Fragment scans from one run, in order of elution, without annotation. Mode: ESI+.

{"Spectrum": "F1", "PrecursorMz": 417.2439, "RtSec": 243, "data": {"102.069": 212, "133.086": 999, "134.086": 227, "144.074": 382, "165.055": 227, "166.085": 339, "177.112": 573, "188.097": 256, "221.137": 270, "261.128": 227, "287.148": 378, "347.171": 438, "375.198": 187, "384.200": 178}}

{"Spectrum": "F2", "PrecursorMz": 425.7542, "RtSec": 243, "data": {"133.086": 999, "144.074": 347, "145.017": 300, "161.066": 371, "166.085": 334, "174.070": 279, "177.112": 694, "189.043": 347, "196.085": 250, "207.053": 392, "218.100": 730, "231.055": 230, "233.070": 782, "234.077": 261, "240.110": 429, "249.115": 252, "251.081": 460, "262.122": 534, "277.095": 741, "284.136": 341, "315.160": 263, "321.122": 341, "349.181": 242, "365.147": 367, "375.199": 341, "403.208": 722, "403.711": 277, "409.181": 347}}

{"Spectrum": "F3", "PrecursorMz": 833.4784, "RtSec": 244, "data": {"833.470": 999}}

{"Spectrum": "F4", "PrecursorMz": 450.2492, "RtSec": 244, "data": {"133.086": 28, "144.076": 16, "145.018": 13, "177.112": 16, "189.043": 9, "196.083": 5, "218.098": 12, "221.139": 8, "233.070": 16, "240.111": 13, "243.120": 6, "251.081": 7, "277.092": 12, "287.144": 6, "331.173": 7, "425.222": 7, "425.724": 12, "426.225": 5, "447.235": 39, "447.736": 31, "448.240": 13, "448.737": 7, "450.246": 999}}

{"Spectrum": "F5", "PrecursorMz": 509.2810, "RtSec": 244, "data": {"133.085": 14, "166.089": 11, "177.110": 11, "233.068": 19, "261.132": 10, "305.154": 21, "321.128": 10, "349.182": 30, "350.182": 11, "361.184": 14, "393.210": 37, "394.208": 8, "405.214": 10, "409.170": 9, "437.242": 30, "438.234": 9, "449.231": 18, "481.261": 25, "482.264": 9, "484.261": 10, "484.753": 9, "493.268": 29, "494.266": 8, "506.265": 114, "506.768": 133, "507.270": 64, "507.774": 18, "509.277": 999}}

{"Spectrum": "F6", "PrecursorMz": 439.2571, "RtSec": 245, "data": {"102.069": 114, "122.060": 75, "133.086": 999, "134.090": 129, "144.075": 528, "145.072": 80, "166.090": 186, "177.112": 880, "188.100": 120, "199.094": 191, "217.106": 71, "221.138": 371, "243.117": 113, "254.136": 85, "261.127": 150, "287.144": 106, "303.124": 82, "305.157": 83, "331.171": 140, "347.172": 114, "375.195": 153, "391.198": 103, "393.195": 72, "419.221": 184, "435.214": 175, "437.241": 167}}

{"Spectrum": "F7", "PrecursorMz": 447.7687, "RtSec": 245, "data": {"133.086": 999, "144.075": 708, "145.017": 376, "163.027": 165, "166.089": 318, "174.072": 205, "177.111": 791, "189.043": 247, "196.084": 383, "207.053": 260, "218.098": 518, "221.136": 217, "227.104": 184, "233.069": 572, "240.113": 341, "249.116": 137, "251.082": 264, "262.126": 146, "277.097": 704, "278.099": 143, "284.138": 261, "303.115": 187, "321.123": 294, "365.148": 180, "375.203": 159, "425.221": 487, "425.724": 194}}

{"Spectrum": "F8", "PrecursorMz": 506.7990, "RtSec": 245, "data": {"133.084": 533, "177.110": 375, "189.040": 283, "217.101": 334, "233.070": 324, "255.112": 297, "261.132": 402, "277.095": 631, "305.153": 290, "349.178": 351, "361.176": 512, "365.141": 261, "387.193": 429, "393.212": 728, "405.216": 331, "437.236": 999, "449.238": 424, "462.236": 329, "481.258": 468, "484.255": 414, "484.753": 261, "494.273": 302}}

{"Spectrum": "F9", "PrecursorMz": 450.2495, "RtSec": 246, "data": {"133.086": 19, "144.075": 9, "145.016": 6, "152.058": 6, "166.088": 8, "174.068": 9, "177.113": 21, "178.112": 6, "189.044": 14, "190.051": 6, "196.088": 7, "207.050": 10, "218.097": 9, "233.068": 17, "240.104": 9, "251.081": 7, "261.121": 6, "277.097": 12, "287.146": 8, "321.120": 5, "331.170": 6, "347.138": 6, "393.195": 7, "425.225": 11, "447.235": 41, "447.737": 24, "448.245": 13, "450.245": 999}}

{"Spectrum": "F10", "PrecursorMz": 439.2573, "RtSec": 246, "data": {"133.086": 999, "144.074": 485, "166.087": 222, "177.111": 558, "199.094": 118, "221.135": 318, "261.126": 216, "265.163": 109, "287.147": 130, "305.155": 134, "349.180": 127, "375.194": 179, "391.189": 158, "419.215": 152, "435.223": 207, "437.232": 182}}

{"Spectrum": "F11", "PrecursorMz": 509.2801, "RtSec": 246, "data": {"145.093": 25, "393.210": 73, "437.242": 39, "484.247": 35, "484.751": 29, "506.265": 138, "506.768": 112, "507.273": 65, "509.274": 999}}

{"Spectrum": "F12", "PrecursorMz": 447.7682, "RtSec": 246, "data": {"133.086": 847, "144.078": 585, "145.017": 175, "166.090": 231, "174.072": 327, "177.112": 999, "188.102": 217, "189.042": 249, "196.085": 342, "218.100": 184, "221.136": 298, "233.069": 735, "234.073": 302, "240.114": 735, "251.082": 367, "262.124": 544, "271.131": 190, "277.094": 856, "278.104": 231, "284.140": 222, "305.155": 236, "375.199": 206, "423.194": 177, "425.220": 536, "425.725": 229, "435.224": 281}}

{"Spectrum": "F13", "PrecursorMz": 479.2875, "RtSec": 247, "data": {"189.046": 50, "207.056": 81, "233.068": 136, "251.083": 87, "277.095": 51, "303.109": 41, "321.121": 44, "348.165": 45, "414.196": 43, "436.215": 40, "436.723": 44, "447.242": 59, "458.234": 115, "479.284": 999}}

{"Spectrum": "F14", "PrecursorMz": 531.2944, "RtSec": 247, "data": {"133.087": 13, "173.076": 6, "233.072": 8, "261.129": 8, "277.099": 6, "305.157": 12, "331.171": 7, "349.187": 11, "350.183": 6, "365.149": 7, "393.207": 21, "394.210": 7, "405.210": 9, "437.234": 23, "449.236": 15, "481.259": 21, "493.260": 15, "494.265": 6, "506.263": 8, "507.276": 7, "525.298": 11, "526.296": 7, "528.282": 53, "528.780": 87, "529.285": 26, "529.785": 9, "531.290": 999}}

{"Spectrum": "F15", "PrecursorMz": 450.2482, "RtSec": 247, "data": {"133.085": 61, "177.114": 45, "277.090": 29, "447.234": 30, "447.740": 39, "448.238": 28, "450.244": 999}}

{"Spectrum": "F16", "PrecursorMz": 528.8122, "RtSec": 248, "data": {"133.086": 671, "177.110": 239, "233.070": 270, "240.111": 247, "261.128": 210, "277.097": 342, "286.141": 188, "305.155": 401, "317.152": 217, "349.180": 622, "361.178": 413, "375.194": 273, "393.213": 582, "394.209": 257, "405.207": 369, "437.235": 999, "449.235": 832, "450.236": 320, "481.262": 423, "482.266": 257, "493.261": 292, "494.268": 382, "506.268": 684, "506.770": 204, "525.291": 467, "526.290": 232}}

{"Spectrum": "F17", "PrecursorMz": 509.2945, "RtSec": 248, "data": {"133.084": 134, "134.090": 44, "145.086": 40, "277.102": 43, "349.181": 41, "393.208": 63, "405.207": 47, "437.229": 63, "463.248": 67, "472.257": 257, "472.758": 169, "473.260": 50, "506.270": 100, "506.770": 143, "507.277": 999}}

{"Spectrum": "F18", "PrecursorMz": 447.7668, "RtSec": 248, "data": {"102.070": 344, "124.081": 466, "133.087": 503, "144.076": 366, "166.087": 287, "177.109": 999, "189.037": 337, "199.098": 278, "221.141": 300, "233.070": 482, "240.109": 239, "262.126": 257, "277.092": 385, "284.140": 253, "321.111": 241}}

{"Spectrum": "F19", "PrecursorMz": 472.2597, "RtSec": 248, "data": {"133.086": 19, "144.076": 13, "177.111": 13, "189.042": 6, "233.071": 9, "277.098": 7, "469.249": 38, "469.752": 25, "470.253": 14, "470.750": 7, "472.259": 999}}

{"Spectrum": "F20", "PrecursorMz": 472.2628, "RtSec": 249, "data": {"120.047": 7, "131.072": 5, "133.085": 26, "144.075": 11, "166.089": 16, "177.112": 15, "196.088": 7, "199.095": 5, "207.054": 7, "218.095": 7, "233.070": 10, "262.127": 6, "277.100": 11, "447.237": 11, "469.250": 28, "469.750": 36, "470.253": 8, "472.258": 999}}

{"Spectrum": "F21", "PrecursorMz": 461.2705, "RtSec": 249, "data": {"122.062": 153, "124.080": 263, "133.087": 999, "144.076": 545, "166.087": 316, "177.112": 902, "188.094": 182, "221.136": 472, "243.119": 154, "261.126": 177, "283.170": 132, "287.147": 140, "347.163": 175, "375.197": 230, "391.187": 217, "419.219": 194, "436.219": 157}}

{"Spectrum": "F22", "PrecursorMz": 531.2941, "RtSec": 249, "data": {"133.086": 33, "277.098": 24, "317.157": 19, "393.214": 29, "405.208": 20, "437.238": 27, "449.230": 28, "481.268": 61, "493.258": 35, "528.285": 107, "528.782": 99, "529.289": 38, "529.782": 25, "531.289": 999}}

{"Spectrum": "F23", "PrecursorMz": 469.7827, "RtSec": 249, "data": {"133.085": 999, "144.077": 503, "166.089": 385, "177.111": 529, "183.080": 177, "188.105": 219, "189.043": 177, "196.085": 249, "207.054": 233, "218.101": 541, "221.140": 260, "233.071": 485, "240.111": 221, "251.082": 185, "262.124": 293, "277.095": 246, "284.140": 215, "306.143": 168, "409.170": 193, "447.238": 354, "447.747": 301}}

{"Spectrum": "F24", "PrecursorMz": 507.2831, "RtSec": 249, "data": {"133.084": 21, "463.254": 27, "464.253": 21, "472.255": 157, "472.757": 64, "481.269": 17, "507.278": 999}}

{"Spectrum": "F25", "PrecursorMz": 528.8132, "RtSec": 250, "data": {"133.087": 999, "145.089": 541, "177.113": 487, "393.211": 575, "481.258": 848, "484.758": 609, "526.297": 600}}

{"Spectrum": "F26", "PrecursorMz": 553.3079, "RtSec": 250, "data": {"133.085": 12, "144.077": 9, "177.112": 11, "207.054": 6, "233.070": 6, "261.128": 9, "305.159": 8, "349.184": 14, "361.183": 8, "393.212": 15, "394.212": 6, "437.235": 17, "449.233": 7, "481.262": 14, "493.263": 9, "525.294": 16, "526.300": 5, "529.283": 6, "537.291": 9, "550.293": 55, "550.794": 76, "551.296": 32, "551.800": 16, "553.303": 999}}

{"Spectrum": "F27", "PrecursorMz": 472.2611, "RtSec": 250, "data": {"133.086": 38, "144.077": 17, "166.089": 17, "177.113": 27, "189.044": 20, "233.071": 20, "262.129": 14, "277.089": 15, "447.249": 16, "447.743": 24, "469.252": 47, "469.335": 16, "469.748": 26, "470.251": 21, "472.256": 999}}

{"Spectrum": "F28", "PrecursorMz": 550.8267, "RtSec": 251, "data": {"133.085": 536, "144.076": 322, "177.111": 278, "189.045": 183, "217.104": 357, "233.069": 400, "240.115": 171, "251.083": 173, "261.126": 300, "305.156": 224, "349.184": 437, "350.190": 185, "361.181": 213, "387.193": 169, "393.211": 552, "394.210": 228, "405.209": 167, "437.234": 999, "449.236": 422, "481.267": 746, "493.262": 626, "506.260": 278, "525.286": 560, "526.294": 258, "528.278": 430, "528.778": 180, "529.281": 308, "537.285": 234}}

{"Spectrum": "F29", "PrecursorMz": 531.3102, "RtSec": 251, "data": {"133.085": 438, "177.111": 231, "393.211": 213, "494.270": 843, "494.772": 999, "495.270": 531, "528.280": 318, "528.786": 424, "529.285": 213}}

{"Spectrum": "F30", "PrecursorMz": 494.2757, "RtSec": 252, "data": {"133.087": 21, "144.076": 14, "166.089": 13, "177.112": 19, "199.095": 6, "218.097": 8, "233.069": 11, "240.112": 6, "262.121": 10, "277.096": 9, "491.259": 27, "491.762": 43, "492.265": 15, "492.765": 5, "494.272": 999}}

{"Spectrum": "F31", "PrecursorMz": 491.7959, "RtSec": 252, "data": {"133.086": 999, "144.077": 684, "161.063": 133, "166.090": 248, "177.111": 854, "188.101": 187, "196.086": 315, "207.052": 206, "218.096": 163, "221.141": 309, "222.136": 146, "233.070": 425, "240.111": 171, "251.081": 232, "259.086": 145, "277.096": 209, "284.147": 134, "303.116": 135, "321.130": 144, "331.179": 157, "435.219": 151, "447.745": 151, "463.248": 167, "469.252": 259, "469.740": 140}}

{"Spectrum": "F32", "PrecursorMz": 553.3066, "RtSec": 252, "data": {"133.086": 57, "177.110": 36, "195.121": 20, "349.191": 25, "393.209": 33, "394.218": 25, "405.210": 21, "419.223": 19, "437.234": 29, "449.240": 19, "481.261": 27, "493.273": 37, "525.295": 23, "528.779": 29, "537.297": 20, "550.294": 63, "550.792": 64, "551.294": 57, "551.797": 20, "553.302": 999}}

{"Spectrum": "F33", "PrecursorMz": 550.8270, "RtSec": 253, "data": {"101.062": 571, "133.084": 981, "145.084": 800, "177.109": 922, "305.146": 535, "349.183": 576, "393.213": 544, "437.234": 616, "449.246": 702, "481.263": 625, "493.266": 999, "525.297": 666, "528.784": 481}}

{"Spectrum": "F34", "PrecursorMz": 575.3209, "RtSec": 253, "data": {"133.085": 21, "144.077": 8, "177.110": 6, "217.105": 7, "261.131": 11, "277.091": 6, "317.158": 6, "349.186": 22, "393.212": 24, "394.211": 6, "406.211": 8, "437.237": 17, "438.241": 9, "449.230": 10, "481.264": 18, "482.265": 12, "493.265": 18, "494.262": 8, "525.290": 19, "537.291": 9, "551.297": 10, "569.315": 16, "570.319": 7, "572.307": 59, "572.810": 84, "573.310": 52, "573.810": 20, "575.316": 999}}

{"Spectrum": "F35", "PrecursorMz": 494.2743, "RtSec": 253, "data": {"133.085": 32, "144.078": 15, "177.112": 25, "188.103": 14, "218.098": 16, "491.269": 27, "491.764": 37, "492.269": 22, "494.272": 999}}

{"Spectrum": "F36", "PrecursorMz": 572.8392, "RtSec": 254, "data": {"133.085": 518, "166.090": 395, "175.098": 194, "177.111": 315, "221.134": 206, "233.069": 329, "305.156": 262, "349.187": 370, "365.186": 204, "393.212": 373, "394.214": 287, "405.209": 314, "437.234": 999, "449.232": 215, "481.259": 896, "493.265": 512, "525.293": 785, "526.296": 335, "537.288": 822, "550.293": 447, "550.800": 232, "569.313": 283, "570.324": 286}}

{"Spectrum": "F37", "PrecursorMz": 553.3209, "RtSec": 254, "data": {"133.085": 220, "145.083": 49, "177.112": 62, "437.234": 82, "449.235": 55, "481.280": 43, "507.277": 58, "516.280": 87, "516.780": 139, "517.288": 63, "525.279": 51, "550.297": 114, "550.801": 101, "551.304": 999}}

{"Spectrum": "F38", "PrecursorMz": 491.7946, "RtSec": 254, "data": {"102.066": 282, "133.085": 999, "166.094": 256, "177.113": 480, "233.068": 226, "469.248": 260}}

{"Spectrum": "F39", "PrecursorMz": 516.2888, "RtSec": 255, "data": {"133.086": 21, "134.089": 7, "144.077": 13, "166.089": 19, "177.110": 11, "188.102": 12, "221.140": 6, "262.119": 5, "513.277": 26, "513.775": 27, "514.273": 21, "514.778": 6, "516.285": 999}}

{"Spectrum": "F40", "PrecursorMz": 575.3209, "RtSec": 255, "data": {"101.060": 17, "133.086": 61, "175.094": 28, "177.111": 31, "221.136": 17, "233.071": 19, "349.191": 18, "393.208": 19, "437.236": 18, "449.227": 17, "481.264": 25, "525.289": 16, "550.294": 24, "550.783": 16, "569.316": 34, "570.323": 18, "572.309": 84, "572.811": 65, "573.320": 50, "575.315": 999}}

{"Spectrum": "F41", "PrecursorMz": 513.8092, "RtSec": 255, "data": {"122.062": 195, "133.087": 739, "144.076": 759, "166.090": 197, "177.112": 999, "188.102": 444, "196.085": 302, "207.049": 202, "221.139": 197, "233.071": 265, "240.108": 190, "262.121": 311, "277.094": 240, "491.265": 186, "491.781": 317}}

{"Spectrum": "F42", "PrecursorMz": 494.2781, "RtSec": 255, "data": {"124.079": 354, "133.087": 999, "144.078": 651, "177.110": 487, "491.263": 541, "491.771": 557}}

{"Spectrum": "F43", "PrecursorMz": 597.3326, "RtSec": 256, "data": {"133.087": 10, "144.076": 6, "177.112": 7, "305.158": 6, "349.181": 8, "393.208": 10, "437.235": 14, "449.235": 7, "481.263": 17, "482.269": 6, "493.262": 10, "525.295": 14, "537.282": 6, "569.313": 11, "570.318": 6, "572.810": 7, "581.320": 12, "594.318": 37, "594.823": 43, "595.323": 23, "595.829": 9, "597.329": 999}}

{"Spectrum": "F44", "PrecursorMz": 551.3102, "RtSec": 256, "data": {"133.086": 74, "321.149": 42, "481.253": 41, "507.270": 40, "516.282": 124, "516.786": 91, "517.282": 57, "551.305": 999}}

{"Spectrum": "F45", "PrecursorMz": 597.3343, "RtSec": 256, "data": {"133.084": 21, "144.073": 7, "177.112": 14, "221.138": 9, "261.130": 9, "349.185": 13, "393.211": 17, "405.208": 7, "437.234": 14, "463.261": 7, "481.263": 25, "482.268": 8, "493.266": 6, "525.292": 13, "526.287": 5, "537.280": 18, "569.312": 16, "570.321": 6, "572.309": 7, "573.316": 5, "581.318": 18, "582.306": 6, "583.332": 6, "594.317": 67, "594.820": 42, "595.322": 43, "595.827": 8, "597.330": 999}}

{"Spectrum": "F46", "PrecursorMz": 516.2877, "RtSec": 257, "data": {"133.088": 26, "144.076": 28, "177.115": 24, "240.113": 25, "513.270": 50, "513.778": 50, "514.280": 31, "516.284": 999}}

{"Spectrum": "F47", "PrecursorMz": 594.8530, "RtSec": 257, "data": {"133.084": 999, "144.075": 393, "166.092": 609, "177.111": 638, "233.069": 479, "277.101": 483, "305.156": 549, "393.209": 595, "437.239": 734, "438.237": 367, "449.231": 470, "481.264": 949, "482.276": 367, "493.253": 652, "525.288": 777, "537.292": 407, "569.323": 486, "572.300": 638, "581.314": 602}}

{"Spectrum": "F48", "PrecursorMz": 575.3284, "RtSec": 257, "data": {"133.086": 625, "177.116": 366, "305.157": 315, "481.271": 349, "538.302": 603, "538.796": 999, "572.314": 442, "572.808": 593, "573.822": 258}}

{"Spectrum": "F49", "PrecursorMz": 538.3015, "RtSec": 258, "data": {"133.085": 24, "144.074": 33, "166.090": 26, "177.110": 27, "188.100": 13, "221.138": 10, "277.101": 6, "287.148": 8, "535.289": 21, "535.785": 34, "536.285": 21, "536.789": 7, "538.297": 999}}

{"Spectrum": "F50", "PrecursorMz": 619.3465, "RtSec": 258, "data": {"133.085": 15, "144.079": 8, "177.110": 9, "188.100": 6, "233.070": 7, "261.131": 7, "305.155": 5, "349.185": 8, "350.186": 6, "393.213": 14, "405.211": 6, "437.240": 10, "449.239": 9, "481.262": 12, "482.267": 9, "525.284": 9, "526.292": 8, "537.287": 7, "569.319": 13, "581.309": 7, "594.318": 6, "613.344": 7, "616.333": 45, "616.836": 47, "617.334": 24, "617.844": 8, "619.342": 999}}

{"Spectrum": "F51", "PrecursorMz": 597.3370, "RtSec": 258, "data": {"133.088": 999, "145.087": 255, "175.095": 276, "177.112": 476, "481.265": 494, "594.318": 408, "594.818": 696, "595.323": 451}}

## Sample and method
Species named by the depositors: Homo sapiens
Instrument: maXis
Preparation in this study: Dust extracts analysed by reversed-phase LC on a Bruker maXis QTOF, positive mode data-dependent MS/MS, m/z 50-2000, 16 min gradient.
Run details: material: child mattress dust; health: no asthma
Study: Mattress Dust
Repository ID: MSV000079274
